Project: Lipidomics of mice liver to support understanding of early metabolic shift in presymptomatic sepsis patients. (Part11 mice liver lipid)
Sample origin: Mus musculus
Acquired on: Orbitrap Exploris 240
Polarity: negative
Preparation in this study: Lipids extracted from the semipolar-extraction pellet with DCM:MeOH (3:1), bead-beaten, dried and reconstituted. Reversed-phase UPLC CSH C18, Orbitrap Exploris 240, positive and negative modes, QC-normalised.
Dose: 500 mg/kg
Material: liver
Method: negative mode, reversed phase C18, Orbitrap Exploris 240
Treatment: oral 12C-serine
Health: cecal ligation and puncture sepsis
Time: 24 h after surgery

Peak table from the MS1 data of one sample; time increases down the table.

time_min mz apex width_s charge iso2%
1.79 445.079 1.3e5 3 - -
1.79 491.998 1.2e5 3 - -
1.79 502.027 8.8e4 3 - -
1.79 481.970 7.8e4 3 - -
1.79 483.967 6.7e4 3 - -
1.79 362.934 5.6e4 22 - -
1.79 303.939 5.5e4 25 - -
1.79 231.917 5.0e4 27 - -
1.82 563.069 6.8e4 4 1 -
1.86 440.056 5.0e4 3 - -
1.88 255.822 1.2e5 76 - -
1.89 259.816 5.4e4 71 - -
1.90 636.349 2.3e5 5 1 -
1.90 698.320 1.8e5 5 1 -
1.90 766.307 8.8e4 5 1 -
1.90 558.333 7.1e4 5 1 -
1.90 577.085 6.9e4 8 - -
1.90 342.051 6.8e4 78 - -
1.90 704.336 6.7e4 4 - -
1.90 620.324 5.8e4 4 - -
1.90 834.293 5.0e4 5 - -
1.92 221.842 2.4e5 79 - -
1.92 200.859 8.2e4 4 - -
1.98 209.834 8.2e4 39 - -
1.98 489.829 5.6e4 22 - -
1.98 594.377 5.3e4 4 - -
1.99 203.074 7.8e4 4 - -
2.00 678.255 1.7e5 4 1 -
2.00 239.060 1.4e5 6 - -
2.00 663.994 1.3e5 3 1 -
2.00 223.028 1.2e5 6 - -
2.00 596.278 1.2e5 5 1 -
2.00 616.284 1.1e5 3 - -
2.00 680.056 9.7e4 4 1 41
2.00 695.110 8.8e4 3 - -
2.00 694.222 8.5e4 5 - -
2.00 701.086 8.4e4 5 1 -
2.00 578.277 8.4e4 3 - -
2.00 313.078 8.1e4 5 - -
2.00 720.010 7.2e4 3 - -
2.00 719.091 6.6e4 3 1 -
2.00 746.242 6.6e4 4 - -
2.00 538.268 6.5e4 4 - -
2.00 674.024 5.4e4 3 - -
2.01 461.212 7.7e4 3 - -
2.01 587.149 7.1e4 3 - -
2.01 581.237 5.0e4 3 - -
2.02 489.207 1.6e5 4 - -
2.02 539.190 1.4e5 3 1 -
2.02 488.074 1.3e5 3 - -
2.02 490.071 1.0e5 5 - -
2.02 457.191 7.8e4 3 - -
2.02 456.160 7.2e4 3 - -
2.02 498.103 6.9e4 3 - -
2.02 283.243 6.1e4 3 - -
2.02 655.136 6.0e4 2 - -
2.02 274.960 5.2e4 15 - -
2.02 427.158 5.0e4 4 - -
2.04 464.163 1.3e5 3 1 31
2.04 417.244 1.3e5 3 - -
2.04 489.246 5.3e4 3 - -
2.05 490.111 1.3e5 4 1 -
2.05 495.221 5.1e4 3 - -
2.05 474.192 5.1e4 3 - -
2.07 506.325 7.5e4 4 - -
2.08 257.819 1.1e5 69 - -
2.09 230.766 6.5e4 7 - -
2.13 517.240 2.6e5 7 - -
2.13 490.249 7.1e4 7 - -
2.14 457.134 2.5e5 7 - -
2.14 452.139 1.2e5 7 - -
2.14 508.816 8.7e4 7 - -
2.14 203.082 8.2e4 7 - -
2.14 248.849 7.6e4 9 - -
2.14 461.250 6.7e4 7 - -
2.14 485.231 5.4e4 4 - -
2.14 488.249 5.1e4 7 - -
2.15 542.180 1.2e5 5 1 -
2.15 584.284 1.1e5 4 - -
2.15 320.886 1.1e5 47 - -
2.15 755.507 9.0e4 5 - -
2.15 293.179 7.7e4 5 - -
2.15 289.938 7.6e4 7 - -
2.15 800.402 7.5e4 3 - -
2.15 485.156 7.2e4 3 - -
2.15 520.832 6.4e4 26 - -
2.15 475.160 6.4e4 3 - -
2.15 514.833 6.0e4 8 - -
2.15 706.759 6.0e4 5 - -
2.15 428.270 5.8e4 5 - -
2.15 440.828 5.6e4 8 - -
2.15 344.135 5.6e4 5 - -
2.15 740.125 5.4e4 3 - -
2.16 339.200 2.7e5 4 1 -
2.16 474.192 2.4e5 5 1 -
2.16 277.184 2.2e5 4 - -
2.16 297.153 2.1e5 5 1 -
2.16 429.266 2.0e5 5 1 -
2.16 683.505 2.0e5 3 1 -
2.16 801.400 2.0e5 3 1 -
2.16 604.150 2.0e5 4 - -
2.16 203.087 1.9e5 6 - -
2.16 731.507 1.8e5 5 1 -
2.16 752.510 1.6e5 3 - -
2.16 643.183 1.6e5 3 - -
2.16 575.196 1.6e5 5 - -
2.16 310.870 1.6e5 7 1 -
2.16 291.200 1.5e5 3 - -
2.16 459.291 1.5e5 4 1 -
2.16 322.887 1.3e5 9 - -
2.16 672.136 1.3e5 3 - -
2.16 501.153 1.1e5 4 - -
2.16 412.192 1.1e5 5 1 -
2.16 735.520 1.0e5 3 - -
2.16 203.074 8.7e4 7 - -
2.16 503.154 8.7e4 5 - -
2.16 488.155 8.7e4 4 - -
2.16 576.802 8.4e4 8 - -
2.16 309.174 8.2e4 4 - -
2.16 305.215 7.8e4 4 - -
2.16 458.861 7.8e4 9 - -
2.16 507.150 6.9e4 3 - -
2.16 619.058 6.3e4 3 - -
2.16 500.155 6.3e4 5 - -
2.16 621.055 6.2e4 3 - -
2.16 654.807 6.2e4 17 - -
2.16 502.157 6.1e4 5 - -
2.16 734.108 6.0e4 5 - -
2.16 503.197 5.7e4 3 - -
2.16 623.053 5.4e4 4 - -
2.16 388.874 5.1e4 11 - -
2.17 803.397 2.5e5 3 1 63
2.17 265.148 1.7e5 5 - -
2.17 491.155 1.2e5 4 1 -
2.17 378.858 1.2e5 15 - -
2.17 486.192 9.9e4 5 1 -
2.17 201.071 7.3e4 8 - -
2.17 280.941 7.1e4 13 - -
2.17 489.155 7.1e4 5 - -
2.17 644.789 5.8e4 9 - -
2.17 505.155 5.6e4 5 - -
2.17 588.820 5.5e4 9 - -
2.17 324.882 5.5e4 8 - -
2.17 394.891 5.0e4 5 - -
2.18 204.957 9.3e4 11 - -
2.18 524.850 6.7e4 11 - -
2.18 212.929 6.5e4 7 - -
2.18 246.852 6.2e4 8 - -
2.19 458.128 1.7e5 7 1 -
2.19 477.141 1.7e5 7 1 35
2.19 513.117 1.4e5 3 1 70
2.20 494.105 2.0e5 5 1 18
2.20 489.245 1.8e5 5 - -
2.20 518.245 5.7e4 7 - -
2.20 567.088 5.0e4 3 - -
2.21 515.189 1.4e5 3 - -
2.21 465.207 1.3e5 4 1 -
2.21 432.160 1.2e5 4 - -
2.21 437.212 6.2e4 3 - -
2.21 403.158 5.8e4 3 - -
2.21 433.190 5.5e4 3 - -
2.21 761.093 5.1e4 3 - -
2.22 464.074 7.8e4 4 1 81
2.26 313.238 1.1e5 4 - -
2.34 585.981 1.2e5 4 1 85
2.35 497.092 1.5e5 4 1 60
2.35 596.009 1.3e5 4 1 56
2.36 575.109 1.1e5 4 1 -
2.37 398.132 2.2e5 3 1 26
2.37 380.165 2.0e5 3 1 -
2.37 441.207 1.6e5 3 1 -
2.37 279.233 1.3e5 3 - -
2.37 421.138 1.1e5 3 1 -
2.37 424.156 1.0e5 3 1 -
2.37 500.087 9.1e4 4 - -
2.37 737.094 8.1e4 3 - -
2.37 539.149 7.2e4 4 - -
2.37 675.123 7.1e4 3 - -
2.37 413.212 7.1e4 3 - -
2.37 607.136 6.6e4 3 - -
2.37 727.477 5.1e4 4 - -
2.37 560.990 5.1e4 3 - -
2.38 450.103 1.8e5 3 1 57
2.38 444.068 1.4e5 4 - -
2.38 200.859 1.1e5 3 - -
2.38 212.911 8.9e4 9 - -
2.38 489.829 6.9e4 17 - -
2.38 242.898 6.6e4 42 - -
2.38 365.884 6.4e4 21 - -
2.38 225.798 6.3e4 7 - -
2.38 221.889 6.1e4 8 - -
2.38 533.236 6.1e4 4 - -
2.38 460.132 5.2e4 3 - -
2.47 303.939 5.8e4 35 - -
2.52 419.180 1.4e5 4 1 -
2.56 200.859 7.6e4 3 - -
2.67 203.978 5.3e4 36 - -
2.68 465.304 2.0e5 4 1 -
2.68 570.155 5.8e4 4 - -
2.68 218.817 5.6e4 18 - -
